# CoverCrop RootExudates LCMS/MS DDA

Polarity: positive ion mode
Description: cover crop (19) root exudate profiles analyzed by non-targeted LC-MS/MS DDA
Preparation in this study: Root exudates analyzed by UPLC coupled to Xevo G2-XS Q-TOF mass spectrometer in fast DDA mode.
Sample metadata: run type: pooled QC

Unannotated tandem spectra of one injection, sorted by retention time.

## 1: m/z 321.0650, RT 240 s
125.0973 596
137.0657 555
149.0302 396
159.0816 694
162.0573 444
171.0907 534
180.1117 409
207.0625 423
221.0859 513
239.1164 999
239.1401 527
276.1985 419
303.1830 599
304.1880 971

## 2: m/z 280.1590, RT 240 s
109.0746 522
111.0449 415
112.1143 795
123.0833 770
149.0208 330
151.0777 414
169.0855 523
201.0449 688
201.0582 311
202.0484 999
207.1500 368
220.1720 330
234.1526 324
262.1847 540

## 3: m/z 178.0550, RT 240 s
77.0371 71
77.0427 85
79.0544 145
89.0411 58
90.0474 119
103.0545 283
105.0708 140
118.0414 519
118.0502 84
119.0447 59
120.0595 36
133.0658 999
134.0705 60
161.0631 209

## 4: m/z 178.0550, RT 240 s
77.0407 141
79.0539 116
89.0397 57
90.0466 150
91.0546 50
103.0542 216
105.0705 131
118.0418 511
120.0585 49
133.0654 999
134.0696 59
136.0766 41
161.0592 166
161.0680 58

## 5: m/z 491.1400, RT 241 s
347.1211 69
389.1351 24
429.1633 999
430.1659 163
431.1428 63
473.1556 24

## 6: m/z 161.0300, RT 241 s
77.0376 146
79.0549 240
89.0390 492
90.0463 753
91.0540 240
101.0399 110
103.0530 144
103.0589 430
104.0576 87
105.0742 193
118.0420 999
128.0699 96
132.0580 92
133.0653 259

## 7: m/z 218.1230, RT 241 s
83.0849 34
91.0551 583
92.0614 39
117.0550 70
117.0630 42
118.0653 999
119.0508 125
119.0685 61
131.0857 62
133.0627 64
136.0769 53
143.0748 48
149.0837 62
174.0937 33

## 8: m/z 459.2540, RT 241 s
89.0601 968
99.0425 64
99.0525 101
121.0337 64
133.0853 999
133.0957 198
146.0670 82
161.0620 127
177.1148 75
207.0588 64
397.1806 68
442.2328 106
443.2618 99
459.2604 207

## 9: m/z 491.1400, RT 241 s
347.1230 115
411.1506 20
429.1627 999
430.1667 159
431.1385 26
431.1537 37
473.1524 26

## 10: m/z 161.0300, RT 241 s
77.0376 258
89.0372 409
89.0438 146
90.0463 406
91.0554 228
101.0393 100
103.0523 102
103.0588 193
105.0699 94
115.0563 107
118.0422 999
128.0639 116
133.0639 270
146.0952 101

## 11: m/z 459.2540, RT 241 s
89.0599 999
110.1031 67
112.1154 47
114.0675 46
133.0847 680
135.0816 51
161.0561 89
177.1151 82
310.2177 47
405.2537 70
442.1297 62
442.1937 58
442.2421 47
459.2508 73

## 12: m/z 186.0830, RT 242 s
83.0857 999
83.0917 495
86.0234 299
105.0703 304
115.0582 748
128.0623 260
129.0684 536
130.0786 224
131.0568 282
141.0687 204
144.0625 274
168.0748 271
170.1099 236
171.1055 766
